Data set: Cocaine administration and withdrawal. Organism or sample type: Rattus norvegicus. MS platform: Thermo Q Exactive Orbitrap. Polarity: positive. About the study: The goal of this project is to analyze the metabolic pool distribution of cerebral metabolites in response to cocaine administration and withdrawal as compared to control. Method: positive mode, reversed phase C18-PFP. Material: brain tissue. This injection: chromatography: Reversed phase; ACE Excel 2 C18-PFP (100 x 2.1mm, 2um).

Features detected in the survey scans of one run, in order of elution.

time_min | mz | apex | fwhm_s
2.00 | 252.1 | 2.7e4 | 3
2.01 | 524.8 | 4.1e4 | 3
2.01 | 563.0 | 2.9e4 | 4
2.02 | 451.6 | 7.7e4 | 3
2.02 | 403.8 | 4.0e4 | 3
2.02 | 361.5 | 3.3e4 | 2
2.02 | 601.6 | 4.2e4 | 3
2.02 | 812.1 | 3.0e4 | 3
2.02 | 483.1 | 2.6e4 | 2
2.03 | 492.1 | 7.4e4 | 2
2.03 | 242.2 | 6.9e4 | 2
2.03 | 593.4 | 4.3e4 | 3
2.03 | 319.2 | 4.0e4 | 3
2.04 | 238.3 | 5.7e4 | 2
2.04 | 536.8 | 5.3e4 | 2
2.04 | 237.2 | 3.9e4 | 2
2.04 | 630.5 | 1.0e5 | 3
2.04 | 576.9 | 6.7e4 | 2
2.04 | 184.1 | 4.7e4 | 3
2.04 | 378.9 | 4.4e4 | 2
2.04 | 876.7 | 4.2e4 | 2
2.04 | 738.7 | 3.7e4 | 3
2.04 | 519.4 | 3.7e4 | 3
2.04 | 740.7 | 3.1e4 | 2
2.05 | 731.7 | 9.5e4 | 2
2.05 | 257.2 | 8.5e4 | 1
2.05 | 512.3 | 8.0e4 | 2
2.05 | 714.2 | 7.6e4 | 2
2.05 | 578.2 | 6.4e4 | 3
2.05 | 750.0 | 3.7e4 | 3
2.05 | 590.0 | 3.3e4 | 2
2.05 | 623.6 | 3.2e4 | 2
2.05 | 455.9 | 2.6e4 | 3
2.06 | 386.1 | 9.3e4 | 2
2.06 | 380.2 | 8.3e4 | 2
2.06 | 757.2 | 4.2e4 | 3
2.06 | 373.2 | 3.6e4 | 2
2.06 | 409.8 | 2.7e4 | 3
2.06 | 432.1 | 2.6e4 | 2
2.07 | 180.2 | 1.0e5 | 10
2.07 | 428.0 | 7.2e4 | 2
2.07 | 201.1 | 6.0e4 | 3
2.07 | 341.4 | 4.9e4 | 4
2.07 | 264.1 | 3.8e4 | 3
2.07 | 545.8 | 3.7e4 | 2
2.07 | 364.3 | 3.5e4 | 2
2.07 | 511.2 | 2.9e4 | 3
2.08 | 232.2 | 1.0e5 | 2
2.08 | 419.3 | 6.8e4 | 3
2.08 | 666.0 | 4.9e4 | 2
2.08 | 233.2 | 4.0e4 | 2
2.08 | 231.1 | 2.6e4 | 2
2.08 | 315.1 | 2.6e4 | 2
2.08 | 229.0 | 9.8e4 | 2
2.08 | 420.0 | 7.2e4 | 2
2.08 | 230.0 | 2.7e4 | 2
2.09 | 210.1 | 8.6e4 | 3
2.09 | 457.8 | 3.6e4 | 4
2.09 | 598.0 | 3.5e4 | 2
2.09 | 216.2 | 2.8e4 | 8
2.09 | 290.3 | 2.8e4 | 4
2.10 | 551.0 | 4.8e4 | 2
2.10 | 429.1 | 3.7e4 | 2
2.10 | 261.1 | 3.4e4 | 2
2.10 | 591.0 | 3.1e4 | 3
2.12 | 555.3 | 1.0e5 | 2
2.12 | 237.2 | 7.7e4 | 2
2.12 | 510.7 | 3.9e4 | 2
2.13 | 626.9 | 3.7e4 | 2
2.13 | 471.2 | 3.0e4 | 3
2.14 | 374.9 | 8.5e4 | 2
2.14 | 519.9 | 8.2e4 | 2
2.14 | 357.1 | 5.0e4 | 2
2.14 | 417.2 | 4.5e4 | 1
2.14 | 390.2 | 3.2e4 | 3
2.14 | 240.1 | 2.7e4 | 2
2.14 | 306.2 | 2.6e4 | 2
2.14 | 295.1 | 9.8e4 | 2
2.14 | 380.3 | 5.0e4 | 2
2.14 | 367.3 | 4.3e4 | 2
2.14 | 634.6 | 3.0e4 | 2
2.15 | 423.5 | 7.1e4 | 2
2.15 | 258.8 | 5.9e4 | 3
2.15 | 152.2 | 5.1e4 | 20
2.15 | 393.2 | 2.9e4 | 3
2.16 | 280.0 | 3.6e4 | 4
2.16 | 264.1 | 2.6e4 | 3
2.17 | 316.1 | 7.5e4 | 2
2.17 | 446.0 | 3.4e4 | 3
2.17 | 445.1 | 2.8e4 | 3
2.18 | 501.2 | 7.9e4 | 2
2.18 | 588.3 | 7.3e4 | 2
2.18 | 499.2 | 6.5e4 | 2
2.18 | 633.0 | 2.8e4 | 2
2.18 | 483.4 | 2.8e4 | 2
2.19 | 253.2 | 5.5e4 | 2
2.19 | 416.2 | 5.3e4 | 2
2.19 | 632.2 | 3.3e4 | 4
2.19 | 467.1 | 3.8e4 | 3
2.19 | 337.9 | 3.3e4 | 2
2.20 | 300.5 | 7.6e4 | 2
2.20 | 301.3 | 6.8e4 | 2
2.20 | 655.0 | 5.5e4 | 2
2.20 | 599.2 | 3.4e4 | 3
2.20 | 83.0 | 3.0e4 | 5
2.20 | 743.3 | 2.7e4 | 2
2.21 | 404.1 | 9.2e4 | 2
2.21 | 435.9 | 8.6e4 | 3
2.21 | 192.2 | 7.3e4 | 2
2.21 | 193.3 | 4.7e4 | 2
2.21 | 270.0 | 3.0e4 | 2
2.21 | 377.6 | 2.8e4 | 2
2.21 | 496.7 | 2.7e4 | 2
2.21 | 661.9 | 2.6e4 | 2
2.21 | 402.9 | 6.9e4 | 2
2.21 | 413.3 | 4.8e4 | 3
2.21 | 340.9 | 2.8e4 | 3
2.22 | 413.1 | 9.7e4 | 2
2.22 | 491.0 | 4.7e4 | 2
2.22 | 399.0 | 3.0e4 | 4
2.23 | 354.2 | 1.0e5 | 2
2.23 | 819.8 | 6.6e4 | 2
2.23 | 397.8 | 4.4e4 | 2
2.23 | 317.2 | 3.2e4 | 2
2.23 | 223.2 | 9.5e4 | 2
2.23 | 816.5 | 8.6e4 | 2
2.23 | 281.2 | 7.4e4 | 2
2.23 | 117.2 | 6.5e4 | 4
2.23 | 264.8 | 5.1e4 | 2
2.23 | 869.8 | 4.1e4 | 3
2.23 | 507.6 | 3.2e4 | 2
2.23 | 335.9 | 3.0e4 | 3
2.23 | 791.9 | 2.8e4 | 4
2.24 | 443.1 | 4.2e4 | 2
2.25 | 239.2 | 5.7e4 | 2
2.25 | 261.1 | 3.9e4 | 2
2.25 | 298.2 | 3.2e4 | 2
2.25 | 350.5 | 2.8e4 | 3
2.25 | 456.4 | 6.2e4 | 2
2.25 | 164.1 | 5.9e4 | 2
2.25 | 147.1 | 5.5e4 | 2
2.25 | 457.5 | 4.4e4 | 4
2.27 | 646.0 | 7.6e4 | 2
2.27 | 510.5 | 2.9e4 | 4
2.27 | 494.9 | 1.1e5 | 2
2.27 | 295.1 | 7.8e4 | 2
2.27 | 579.6 | 5.6e4 | 2
2.27 | 442.2 | 3.5e4 | 2
2.27 | 435.1 | 2.9e4 | 3
2.28 | 368.4 | 7.2e4 | 2
2.28 | 482.5 | 3.5e4 | 2
2.28 | 464.3 | 3.1e4 | 3
2.29 | 552.0 | 4.9e4 | 2
2.30 | 301.3 | 1.0e5 | 2
2.30 | 442.5 | 8.1e4 | 1
2.31 | 612.4 | 1.0e5 | 2
2.31 | 367.9 | 6.7e4 | 4
2.31 | 481.9 | 6.0e4 | 2
2.31 | 324.3 | 5.1e4 | 2
2.31 | 402.2 | 2.7e4 | 3
2.32 | 234.0 | 3.5e4 | 18
2.32 | 389.3 | 3.1e4 | 3
2.32 | 253.2 | 3.1e4 | 7
2.32 | 448.2 | 3.1e4 | 2
2.32 | 292.3 | 3.1e4 | 2
2.33 | 695.8 | 3.4e4 | 3
2.33 | 252.3 | 2.6e4 | 3
2.34 | 508.1 | 1.1e5 | 2
2.34 | 300.3 | 6.2e4 | 2
2.34 | 372.1 | 2.7e4 | 3
2.34 | 476.8 | 7.0e4 | 3
2.34 | 761.1 | 6.0e4 | 1
2.34 | 372.9 | 3.5e4 | 2
2.35 | 460.1 | 5.6e4 | 3
2.35 | 356.1 | 5.6e4 | 2
2.35 | 476.3 | 5.0e4 | 2
2.35 | 507.1 | 4.5e4 | 3
2.35 | 221.1 | 2.9e4 | 9
2.36 | 306.2 | 9.8e4 | 2
2.36 | 507.4 | 8.3e4 | 3
2.36 | 206.1 | 7.3e4 | 3
2.36 | 242.9 | 4.0e4 | 2
2.36 | 189.1 | 2.7e4 | 3
2.37 | 226.0 | 1.1e5 | 2
2.37 | 95.4 | 1.0e5 | 5
2.37 | 574.2 | 8.5e4 | 2
2.37 | 194.1 | 7.3e4 | 2
2.37 | 445.1 | 5.9e4 | 2
2.37 | 295.1 | 7.2e4 | 2
2.37 | 686.2 | 5.2e4 | 2
2.37 | 515.1 | 4.8e4 | 2
2.37 | 225.2 | 4.8e4 | 4
2.37 | 431.1 | 4.6e4 | 2
2.37 | 469.3 | 3.6e4 | 4
2.37 | 148.1 | 3.2e4 | 17
2.37 | 593.6 | 3.1e4 | 2
2.37 | 177.0 | 2.7e4 | 19
2.38 | 397.8 | 6.3e4 | 3
2.38 | 176.1 | 6.0e4 | 2
2.38 | 159.1 | 4.1e4 | 3
2.38 | 338.1 | 3.2e4 | 2
2.38 | 488.0 | 2.8e4 | 1
2.39 | 172.1 | 6.0e4 | 3
2.39 | 137.2 | 3.8e4 | 3
2.39 | 813.5 | 6.7e4 | 4
2.39 | 440.7 | 5.1e4 | 2
2.39 | 610.2 | 4.7e4 | 3
2.39 | 144.3 | 4.7e4 | 6
2.39 | 162.1 | 3.3e4 | 19
2.39 | 136.2 | 2.6e4 | 14
2.39 | 231.1 | 2.6e4 | 4
2.40 | 697.5 | 5.5e4 | 2
2.40 | 292.3 | 3.7e4 | 3
2.40 | 653.9 | 2.6e4 | 3
2.41 | 975.7 | 3.9e4 | 3
2.41 | 382.4 | 4.3e4 | 2
2.41 | 718.3 | 3.8e4 | 2
2.41 | 216.2 | 2.7e4 | 16
2.42 | 344.9 | 8.8e4 | 2
2.42 | 704.2 | 4.8e4 | 3
2.42 | 631.3 | 2.7e4 | 3
2.43 | 743.2 | 3.0e4 | 3
2.44 | 104.3 | 3.9e4 | 19
2.44 | 457.4 | 3.8e4 | 2
2.44 | 80.3 | 3.0e4 | 19
2.44 | 627.5 | 3.0e4 | 3
2.44 | 616.7 | 1.0e5 | 3
2.44 | 626.0 | 9.9e4 | 2
2.44 | 262.1 | 7.8e4 | 2
2.44 | 462.7 | 3.8e4 | 2
2.44 | 705.1 | 2.6e4 | 3
2.45 | 529.3 | 3.4e4 | 3
2.46 | 813.1 | 1.0e5 | 2
2.46 | 413.1 | 1.0e5 | 2
2.46 | 375.1 | 1.0e5 | 2
2.46 | 87.2 | 5.6e4 | 22
2.46 | 694.0 | 4.7e4 | 2
2.46 | 501.1 | 4.0e4 | 2
2.46 | 580.4 | 3.2e4 | 2
2.46 | 482.6 | 1.1e5 | 3
2.46 | 597.0 | 1.1e5 | 3
2.46 | 643.0 | 1.0e5 | 2
2.46 | 477.2 | 9.8e4 | 2
2.46 | 283.2 | 4.7e4 | 2
2.46 | 305.2 | 4.7e4 | 2
2.46 | 545.7 | 4.1e4 | 2
2.46 | 650.9 | 3.1e4 | 4
2.46 | 670.5 | 2.6e4 | 3
2.47 | 253.9 | 1.0e5 | 2
2.47 | 483.0 | 5.0e4 | 3
2.47 | 425.8 | 4.4e4 | 2
2.47 | 503.0 | 3.0e4 | 2
2.47 | 577.1 | 2.8e4 | 4
2.48 | 261.2 | 1.1e5 | 2
2.48 | 224.1 | 7.4e4 | 3
2.48 | 194.1 | 7.2e4 | 3
2.48 | 426.9 | 6.0e4 | 2
2.48 | 314.2 | 4.8e4 | 3
2.48 | 259.2 | 3.3e4 | 4
2.48 | 794.0 | 2.7e4 | 2
2.49 | 659.6 | 3.6e4 | 4
2.49 | 361.1 | 2.8e4 | 3
2.49 | 354.1 | 9.9e4 | 2
2.49 | 571.3 | 5.8e4 | 2
2.49 | 360.2 | 3.4e4 | 3
2.49 | 649.7 | 3.1e4 | 3
2.50 | 330.1 | 2.6e4 | 7
2.51 | 218.1 | 5.5e4 | 2
2.51 | 666.3 | 5.1e4 | 2
2.51 | 577.9 | 3.8e4 | 4
2.51 | 576.5 | 3.6e4 | 3
2.51 | 453.2 | 2.6e4 | 3
2.51 | 488.5 | 5.3e4 | 2
2.51 | 307.1 | 3.4e4 | 2
2.51 | 366.7 | 2.9e4 | 3
2.51 | 523.2 | 2.8e4 | 2
2.51 | 746.5 | 2.7e4 | 2
2.51 | 524.3 | 2.6e4 | 3
2.52 | 487.2 | 6.8e4 | 2
2.53 | 537.9 | 2.7e4 | 5
2.53 | 426.1 | 2.6e4 | 3
2.53 | 486.3 | 5.5e4 | 2
2.53 | 983.4 | 3.4e4 | 4
2.53 | 805.7 | 2.6e4 | 2
2.54 | 402.5 | 5.4e4 | 2
2.54 | 797.3 | 4.6e4 | 2
2.54 | 214.0 | 4.5e4 | 2
2.54 | 179.2 | 4.3e4 | 2
2.55 | 95.5 | 9.7e4 | 3
2.55 | 736.3 | 3.1e4 | 4
2.55 | 517.0 | 7.9e4 | 2
2.55 | 414.1 | 7.5e4 | 3
2.55 | 300.1 | 5.4e4 | 5
2.55 | 612.2 | 5.2e4 | 2
2.55 | 637.3 | 3.7e4 | 2
2.55 | 398.3 | 3.4e4 | 4
2.55 | 300.9 | 3.2e4 | 2
2.55 | 662.5 | 2.9e4 | 2
2.55 | 610.0 | 2.9e4 | 6
2.56 | 448.9 | 7.7e4 | 2
2.56 | 552.7 | 6.5e4 | 3
2.56 | 249.2 | 5.6e4 | 5
2.56 | 381.0 | 5.5e4 | 2
2.56 | 647.9 | 5.5e4 | 2
2.56 | 636.7 | 4.4e4 | 3
2.56 | 349.2 | 4.3e4 | 2
2.56 | 581.9 | 4.1e4 | 5
2.56 | 436.8 | 4.1e4 | 2
2.56 | 538.4 | 3.6e4 | 3
2.56 | 884.0 | 3.6e4 | 2
2.56 | 382.1 | 2.9e4 | 2
2.56 | 898.8 | 2.8e4 | 4
2.56 | 229.2 | 2.7e4 | 3
2.57 | 151.2 | 1.2e5 | 10
2.57 | 724.0 | 9.6e4 | 1
2.57 | 367.4 | 9.1e4 | 2
2.57 | 557.7 | 7.9e4 | 3
2.57 | 451.3 | 7.7e4 | 3
2.57 | 365.9 | 6.6e4 | 2
2.57 | 433.9 | 6.4e4 | 2
2.57 | 192.2 | 6.3e4 | 2
2.57 | 556.8 | 5.9e4 | 2
2.57 | 445.0 | 4.8e4 | 4
2.57 | 440.2 | 4.4e4 | 2
2.57 | 443.1 | 3.8e4 | 1
2.57 | 648.8 | 3.8e4 | 2
2.57 | 483.3 | 3.3e4 | 2
2.57 | 626.8 | 3.1e4 | 4
2.57 | 581.2 | 3.0e4 | 3
2.57 | 272.0 | 2.7e4 | 2
2.57 | 556.0 | 2.6e4 | 3
2.57 | 448.0 | 1.1e5 | 2
2.57 | 418.1 | 9.2e4 | 3
2.57 | 167.1 | 9.1e4 | 10
2.57 | 445.9 | 7.9e4 | 3
2.57 | 568.0 | 6.4e4 | 2
2.57 | 453.0 | 6.4e4 | 2
2.57 | 357.2 | 5.7e4 | 3
2.57 | 593.3 | 5.4e4 | 2
2.57 | 389.0 | 5.0e4 | 1
2.57 | 431.7 | 4.9e4 | 3
2.57 | 334.2 | 4.8e4 | 2
2.57 | 534.3 | 4.7e4 | 2
2.57 | 190.1 | 4.6e4 | 2
2.57 | 366.6 | 4.5e4 | 3
2.57 | 646.5 | 4.3e4 | 3
2.57 | 654.7 | 4.2e4 | 3
2.57 | 582.3 | 3.9e4 | 3
2.57 | 454.4 | 3.8e4 | 3
2.57 | 435.5 | 3.1e4 | 3
2.57 | 650.0 | 2.7e4 | 2
2.57 | 570.8 | 2.6e4 | 4
2.58 | 375.0 | 1.2e5 | 2
2.58 | 572.8 | 9.2e4 | 2
2.58 | 600.7 | 6.8e4 | 2
2.58 | 817.6 | 6.4e4 | 2
2.58 | 512.5 | 6.1e4 | 2
2.58 | 767.8 | 5.9e4 | 3
2.58 | 601.7 | 5.8e4 | 2
2.58 | 667.3 | 5.3e4 | 3
2.58 | 584.1 | 5.0e4 | 4
2.58 | 582.8 | 4.7e4 | 3
2.58 | 571.9 | 4.3e4 | 3
2.58 | 265.2 | 3.8e4 | 3
2.58 | 350.5 | 3.8e4 | 2
2.58 | 757.7 | 3.3e4 | 3
2.58 | 564.1 | 3.1e4 | 5
2.58 | 672.0 | 3.1e4 | 4
2.58 | 629.1 | 3.1e4 | 3
2.58 | 639.5 | 3.1e4 | 5
2.58 | 634.9 | 2.8e4 | 3
2.58 | 299.2 | 2.8e4 | 6
2.58 | 587.9 | 2.6e4 | 4
2.59 | 590.9 | 1.1e5 | 4
2.59 | 707.9 | 8.1e4 | 2
2.59 | 590.0 | 6.5e4 | 2
2.59 | 545.7 | 5.0e4 | 2
2.59 | 598.9 | 4.9e4 | 5
2.59 | 728.8 | 4.6e4 | 2
2.59 | 589.0 | 3.7e4 | 2
2.59 | 819.9 | 3.4e4 | 3
2.59 | 778.9 | 2.9e4 | 3
2.59 | 576.9 | 1.1e5 | 2
2.59 | 390.2 | 1.1e5 | 3
2.59 | 591.9 | 1.0e5 | 3
2.59 | 384.4 | 8.7e4 | 1
2.59 | 444.1 | 7.8e4 | 4
2.59 | 597.0 | 6.0e4 | 1
2.59 | 614.8 | 6.0e4 | 3
2.59 | 110.2 | 6.0e4 | 2
2.59 | 599.7 | 4.9e4 | 5
2.59 | 541.5 | 4.7e4 | 2
2.59 | 603.8 | 4.1e4 | 3
2.59 | 653.3 | 3.9e4 | 3
2.59 | 245.0 | 3.9e4 | 2
2.59 | 616.9 | 3.8e4 | 3
2.59 | 908.5 | 3.6e4 | 3
2.59 | 669.8 | 3.5e4 | 3
2.59 | 383.1 | 3.4e4 | 2
2.59 | 318.7 | 3.4e4 | 2
